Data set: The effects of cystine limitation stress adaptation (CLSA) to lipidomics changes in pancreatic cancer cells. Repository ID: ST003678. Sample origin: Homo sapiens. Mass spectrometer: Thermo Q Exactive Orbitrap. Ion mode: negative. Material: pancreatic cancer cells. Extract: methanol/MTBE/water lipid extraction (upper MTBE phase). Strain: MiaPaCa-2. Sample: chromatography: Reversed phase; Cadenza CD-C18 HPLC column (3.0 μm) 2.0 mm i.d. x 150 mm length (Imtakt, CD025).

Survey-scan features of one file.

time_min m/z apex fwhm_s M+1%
16.83 425.364 1.3e6 10 -
16.83 564.405 1.1e6 13 33
16.83 471.369 1.1e6 10 -
16.88 904.606 8.9e5 11 -
16.94 850.567 3.8e6 44 -
16.94 862.566 7.6e5 17 49
16.94 852.573 6.2e5 44 -
16.98 907.539 1.6e6 14 58
16.98 812.526 6.6e5 11 65
17.03 732.441 1.4e6 26 38
17.03 710.480 1.3e6 11 41
17.03 881.524 1.1e6 13 76
17.03 877.585 1.0e6 11 -
17.07 800.549 2.0e7 11 46
17.07 736.495 8.6e6 11 45
17.07 832.517 2.2e6 16 54
17.07 660.463 1.4e6 13 43
17.07 634.448 9.1e5 11 42
17.12 248.973 1.9e6 13 -
17.12 235.926 1.2e6 10 -
17.12 746.557 8.2e5 13 -
17.12 716.536 7.9e5 10 48
17.12 249.978 7.3e5 10 -
17.12 194.989 7.0e5 42 -
17.16 686.481 6.8e6 11 42
17.16 778.508 1.9e6 11 -
17.16 145.051 1.8e6 49 -
17.16 806.502 1.7e6 13 -
17.20 851.570 2.2e6 46 -
17.20 678.312 1.3e6 11 -
17.25 824.549 7.3e6 12 48
17.25 159.067 1.2e6 77 -
17.31 876.582 1.7e6 15 -
17.37 762.512 2.2e6 12 51
17.40 826.564 7.2e6 22 50
17.40 788.527 9.3e5 9 -
17.46 883.540 7.3e7 11 54
17.46 712.496 5.9e6 11 38
17.46 158.976 9.8e5 14 -
17.46 951.529 8.9e5 11 49
